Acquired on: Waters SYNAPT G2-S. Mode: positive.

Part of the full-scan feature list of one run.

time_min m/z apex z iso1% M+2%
12.92 836.579 1.6e3 - - -
12.92 689.459 1.6e3 - - -
12.92 409.257 1.5e3 - - -
12.96 789.545 4.5e3 - - -
12.96 441.295 2.8e3 - - -
12.96 805.534 2.1e3 - - -
12.96 989.666 2.0e3 - - -
12.96 831.522 1.9e3 - - -
12.96 815.524 1.9e3 - - -
12.96 884.590 1.7e3 - - -
12.96 747.525 1.7e3 - - -
12.96 860.592 1.7e3 - - -
12.96 338.276 1.6e3 - - -
12.96 877.577 1.6e3 - - -
12.96 1003.644 1.6e3 - - -
12.96 734.523 1.5e3 - - -
12.99 632.626 8.4e3 1 34 -
12.99 313.272 7.8e3 - - -
12.99 615.494 6.5e3 - - -
12.99 738.547 4.9e3 1 57 -
12.99 759.477 4.1e3 - - -
12.99 832.544 2.9e3 - - -
12.99 666.636 2.7e3 - - -
12.99 722.516 2.3e3 - - -
12.99 812.574 2.1e3 - - -
12.99 341.303 2.0e3 - - -
12.99 781.561 2.0e3 - - -
12.99 913.588 1.9e3 - - -
12.99 795.579 1.9e3 - - -
12.99 881.563 1.8e3 - - -
12.99 889.597 1.8e3 - - -
12.99 679.477 1.8e3 - - -
12.99 733.459 1.6e3 - - -
13.03 650.641 2.2e4 1 42 -
13.03 601.516 1.4e4 - - -
13.03 743.503 7.0e3 1 42 -
13.03 339.288 6.4e3 1 25 -
13.03 603.459 5.4e3 1 46 -
13.03 641.508 4.9e3 - - -
13.03 363.308 3.8e3 - - -
13.03 887.575 3.7e3 - - -
13.03 817.528 3.6e3 1 48 -
13.03 843.586 3.5e3 - - -
13.03 675.478 3.2e3 1 62 -
13.03 989.682 2.6e3 - - -
13.03 621.469 2.5e3 - - -
13.03 987.651 2.4e3 - - -
13.03 141.983 2.3e3 - - -
13.03 777.578 2.3e3 - - -
13.03 447.272 1.9e3 - - -
13.03 457.269 1.9e3 - - -
13.03 495.400 1.8e3 - - -
13.03 745.483 1.7e3 - - -
13.03 761.477 1.7e3 - - -
13.03 1011.664 1.7e3 - - -
13.03 465.282 1.6e3 - - -
13.03 111.091 1.6e3 - - -
13.03 701.454 1.6e3 - - -
13.09 575.501 1.1e4 - - -
13.09 493.386 7.2e3 1 34 -
13.09 264.267 6.6e3 - - -
13.09 337.272 6.0e3 - - -
13.09 642.513 3.3e3 - - -
13.09 523.398 2.9e3 - - -
13.09 521.381 2.6e3 - - -
13.09 691.510 2.6e3 - - -
13.09 867.632 2.4e3 - - -
13.09 793.575 2.4e3 - - -
13.09 975.692 2.3e3 - - -
13.09 857.583 2.2e3 - - -
13.09 967.643 2.2e3 - - -
13.09 837.581 1.9e3 - - -
13.09 840.568 1.7e3 - - -
13.09 745.555 1.6e3 - - -
13.09 182.190 1.5e3 - - -
13.12 831.588 3.8e3 - - -
13.12 715.511 2.2e3 - - -
13.12 840.612 2.1e3 1 74 -
13.12 885.571 2.0e3 - - -
13.12 749.511 2.0e3 - - -
13.12 677.494 1.9e3 - - -
13.12 725.532 1.7e3 - - -
13.12 853.613 1.6e3 - - -
13.16 269.098 3.4e4 1 17 -
13.16 869.570 3.5e3 - - -
13.16 814.592 3.4e3 - - -
13.16 889.563 3.1e3 - - -
13.16 659.447 2.8e3 - - -
13.16 760.481 2.1e3 - - -
13.16 864.612 2.1e3 - - -
13.16 871.535 2.0e3 - - -
13.16 897.554 1.8e3 - - -
13.16 713.496 1.8e3 - - -
13.16 747.572 1.7e3 - - -
13.16 801.501 1.6e3 - - -
13.16 519.330 1.5e3 - - -
13.19 815.560 7.6e3 - - -
13.19 814.597 3.3e3 - - -
13.19 693.177 3.0e3 - - -
13.19 710.203 2.9e3 - - -
